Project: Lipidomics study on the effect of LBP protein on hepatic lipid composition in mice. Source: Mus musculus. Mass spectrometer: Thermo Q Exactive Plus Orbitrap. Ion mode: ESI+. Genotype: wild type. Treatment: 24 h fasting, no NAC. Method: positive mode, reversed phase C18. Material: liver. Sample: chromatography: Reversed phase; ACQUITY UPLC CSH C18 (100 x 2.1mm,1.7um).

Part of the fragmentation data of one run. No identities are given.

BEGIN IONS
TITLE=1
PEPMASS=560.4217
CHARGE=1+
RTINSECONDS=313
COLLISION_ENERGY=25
88.112 100
END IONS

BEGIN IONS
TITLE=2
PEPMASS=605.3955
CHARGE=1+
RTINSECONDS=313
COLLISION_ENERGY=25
605.394 100
587.385 2
475.333 2
END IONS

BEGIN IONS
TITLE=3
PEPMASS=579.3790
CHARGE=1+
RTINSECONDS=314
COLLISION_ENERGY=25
579.379 100
561.367 2
449.315 2
226.992 1
144.852 1
144.838 1
END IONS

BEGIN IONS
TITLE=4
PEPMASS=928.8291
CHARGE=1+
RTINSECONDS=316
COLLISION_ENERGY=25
861.455 100
801.462 55
677.470 88
660.952 34
629.553 51
601.513 90
556.712 38
446.731 34
339.279 49
338.274 66
337.271 93
301.222 64
293.209 52
205.075 32
184.073 72
121.101 33
109.101 38
95.086 51
93.070 35
88.112 35
81.070 33
END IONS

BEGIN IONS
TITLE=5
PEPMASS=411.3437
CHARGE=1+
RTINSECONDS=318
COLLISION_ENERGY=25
411.344 100
301.230 3
155.011 4
102.086 2
END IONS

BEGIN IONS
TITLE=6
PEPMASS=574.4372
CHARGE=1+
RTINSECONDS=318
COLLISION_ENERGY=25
102.128 100
END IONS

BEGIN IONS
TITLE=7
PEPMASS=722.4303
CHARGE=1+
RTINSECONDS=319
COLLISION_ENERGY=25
102.128 100
END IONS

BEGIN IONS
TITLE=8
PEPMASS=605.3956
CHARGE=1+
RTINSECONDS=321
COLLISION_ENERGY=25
605.394 100
587.381 1
517.022 1
475.335 1
419.070 1
398.237 1
319.051 1
313.178 1
301.233 2
247.177 1
95.086 1
END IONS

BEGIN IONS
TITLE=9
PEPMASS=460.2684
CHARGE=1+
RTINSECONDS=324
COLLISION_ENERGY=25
415.210 7
301.222 5
147.065 4
135.080 24
119.085 100
END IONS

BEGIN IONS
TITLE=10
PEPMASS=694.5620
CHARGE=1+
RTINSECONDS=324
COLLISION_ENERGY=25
337.273 59
334.656 48
301.241 100
301.207 50
END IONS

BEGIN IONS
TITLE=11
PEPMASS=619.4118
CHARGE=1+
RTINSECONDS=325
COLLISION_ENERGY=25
619.409 100
601.398 2
489.348 1
349.744 1
168.054 1
154.846 1
109.101 1
END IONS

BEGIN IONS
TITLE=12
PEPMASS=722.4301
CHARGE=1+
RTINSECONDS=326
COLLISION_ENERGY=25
102.128 100
END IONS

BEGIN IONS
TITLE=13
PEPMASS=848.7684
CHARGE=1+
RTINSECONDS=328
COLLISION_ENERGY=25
577.517 5
575.502 33
551.502 12
549.486 5
184.073 100
86.097 5
END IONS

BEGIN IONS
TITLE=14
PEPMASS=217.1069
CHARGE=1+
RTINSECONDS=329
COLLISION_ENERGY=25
217.106 100
199.096 8
175.148 3
173.080 74
155.070 69
143.070 3
129.055 8
111.044 33
101.060 5
90.977 5
89.060 5
83.050 5
80.948 8
END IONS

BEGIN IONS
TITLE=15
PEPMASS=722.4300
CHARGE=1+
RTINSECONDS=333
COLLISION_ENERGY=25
102.128 100
END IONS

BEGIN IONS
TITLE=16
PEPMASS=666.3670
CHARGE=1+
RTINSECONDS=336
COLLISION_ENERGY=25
621.310 100
565.246 12
509.185 23
453.122 5
337.274 7
335.176 5
227.128 4
109.101 4
END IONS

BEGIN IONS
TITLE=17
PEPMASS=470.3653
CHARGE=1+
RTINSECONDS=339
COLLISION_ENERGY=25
301.225 100
168.690 34
98.280 40
END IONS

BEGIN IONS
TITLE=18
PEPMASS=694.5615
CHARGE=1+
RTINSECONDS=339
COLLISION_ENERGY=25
689.186 33
356.784 30
337.274 50
301.215 93
184.073 100
176.123 30
110.942 31
88.113 34
END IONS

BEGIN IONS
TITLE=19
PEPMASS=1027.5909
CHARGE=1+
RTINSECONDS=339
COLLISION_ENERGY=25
1027.587 100
935.029 3
803.593 3
356.033 2
301.225 4
209.922 2
184.074 2
END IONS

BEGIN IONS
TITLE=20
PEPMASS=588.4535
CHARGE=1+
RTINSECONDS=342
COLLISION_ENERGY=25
102.128 100
END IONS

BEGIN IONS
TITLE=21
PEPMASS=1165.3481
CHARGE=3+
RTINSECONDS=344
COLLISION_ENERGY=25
1352.329 13
1351.823 23
1351.328 35
1295.787 13
1295.283 26
1294.788 25
1244.768 18
1244.266 21
1188.707 24
1188.213 47
1187.720 63
1187.239 19
1132.149 12
1131.677 38
1131.180 49
1130.690 26
1104.603 12
1103.590 19
1082.145 34
1081.643 44
1081.143 21
795.392 34
794.389 70
682.311 15
681.305 31
568.266 23
567.262 68
455.182 29
454.179 100
426.183 16
375.199 14
328.221 15
324.227 19
307.110 43
120.081 66
86.097 12
END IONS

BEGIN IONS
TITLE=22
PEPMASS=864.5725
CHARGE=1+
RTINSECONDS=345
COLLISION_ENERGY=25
184.073 100
86.097 6
END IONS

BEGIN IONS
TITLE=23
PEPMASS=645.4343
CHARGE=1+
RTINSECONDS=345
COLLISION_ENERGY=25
645.431 100
627.414 3
625.113 1
571.430 3
505.309 2
489.313 4
477.313 2
447.304 1
337.275 1
333.201 1
314.333 1
277.139 1
235.226 1
221.114 1
184.072 3
174.127 1
149.057 7
81.070 1
END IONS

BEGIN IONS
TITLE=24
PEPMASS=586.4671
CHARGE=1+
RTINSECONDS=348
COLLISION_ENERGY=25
586.466 100
284.294 38
END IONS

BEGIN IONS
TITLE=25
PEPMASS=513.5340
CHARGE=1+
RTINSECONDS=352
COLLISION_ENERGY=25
513.534 46
284.294 100
256.263 100
END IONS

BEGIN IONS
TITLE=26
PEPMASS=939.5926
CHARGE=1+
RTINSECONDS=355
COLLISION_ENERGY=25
939.591 100
661.406 2
234.916 1
234.886 1
END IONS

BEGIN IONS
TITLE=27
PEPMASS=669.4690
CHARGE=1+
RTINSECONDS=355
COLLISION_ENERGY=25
669.469 100
610.419 2
581.381 3
540.377 1
486.424 2
389.229 7
387.213 1
337.272 1
333.203 14
331.186 1
301.220 1
END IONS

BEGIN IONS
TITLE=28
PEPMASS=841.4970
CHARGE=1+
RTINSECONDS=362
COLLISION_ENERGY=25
841.488 8
505.231 100
481.232 6
457.232 47
407.255 43
385.273 22
359.255 9
337.273 34
195.003 4
185.077 5
184.073 35
120.966 24
END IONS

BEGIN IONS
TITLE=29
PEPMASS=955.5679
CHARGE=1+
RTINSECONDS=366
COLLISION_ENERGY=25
955.566 100
887.723 1
887.488 1
801.870 1
739.785 1
701.724 1
601.508 1
238.906 1
238.884 1
197.215 1
184.073 1
173.879 1
END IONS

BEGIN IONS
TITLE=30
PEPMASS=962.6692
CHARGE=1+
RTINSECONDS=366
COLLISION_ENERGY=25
962.673 100
864.483 23
826.506 16
784.662 16
720.422 15
675.353 22
581.237 20
563.223 14
527.297 32
509.206 16
471.237 25
437.363 21
415.173 39
301.214 34
184.073 53
104.107 30
102.128 23
90.032 15
75.103 14
END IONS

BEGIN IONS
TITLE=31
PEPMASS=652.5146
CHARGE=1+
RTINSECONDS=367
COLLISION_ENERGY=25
378.096 29
352.254 37
337.275 28
301.217 41
221.233 27
184.073 72
165.127 100
161.132 31
149.976 28
149.132 28
135.080 38
133.086 33
123.117 88
111.044 45
109.941 29
109.102 41
102.128 44
95.086 41
95.049 26
89.060 34
83.049 35
END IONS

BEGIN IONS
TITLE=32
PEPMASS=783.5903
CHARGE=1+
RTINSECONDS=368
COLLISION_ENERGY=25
498.289 6
480.277 100
462.266 55
355.263 23
337.252 30
319.241 10
208.064 4
184.073 17
159.116 4
126.022 69
END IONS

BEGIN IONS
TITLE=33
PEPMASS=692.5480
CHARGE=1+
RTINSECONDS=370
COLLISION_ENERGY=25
629.465 35
538.519 30
459.176 28
337.273 100
301.225 96
184.073 55
144.897 25
110.940 31
109.102 32
102.128 39
88.112 76
81.070 36
END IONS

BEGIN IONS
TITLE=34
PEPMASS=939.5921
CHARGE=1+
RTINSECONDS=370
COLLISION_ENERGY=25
939.591 100
234.912 1
234.890 1
184.073 3
112.929 1
END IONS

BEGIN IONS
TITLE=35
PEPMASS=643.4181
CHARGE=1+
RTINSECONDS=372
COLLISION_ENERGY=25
643.414 100
569.402 2
538.273 1
515.328 6
503.295 2
475.303 3
459.303 1
447.308 2
417.291 1
411.853 1
403.285 2
301.214 3
289.211 1
263.088 2
227.126 1
221.115 2
191.067 2
177.051 3
147.042 2
144.898 1
81.070 1
END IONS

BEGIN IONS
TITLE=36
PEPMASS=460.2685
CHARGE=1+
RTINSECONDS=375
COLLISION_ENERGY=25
415.210 9
281.137 5
135.080 24
119.086 100
END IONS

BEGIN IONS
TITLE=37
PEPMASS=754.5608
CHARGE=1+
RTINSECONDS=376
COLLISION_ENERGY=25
184.073 19
102.128 100
END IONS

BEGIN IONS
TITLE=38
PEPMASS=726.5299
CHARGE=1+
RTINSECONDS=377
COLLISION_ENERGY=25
184.073 100
86.097 4
END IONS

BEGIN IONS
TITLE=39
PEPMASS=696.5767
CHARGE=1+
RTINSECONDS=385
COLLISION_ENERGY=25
661.477 44
615.497 40
577.510 43
351.252 88
339.289 93
301.229 100
277.216 52
238.286 41
121.102 44
119.086 45
93.893 34
END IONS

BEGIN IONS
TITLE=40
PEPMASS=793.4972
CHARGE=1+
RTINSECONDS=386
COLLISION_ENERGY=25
457.231 100
359.255 19
337.273 64
185.076 7
184.073 49
120.966 24
END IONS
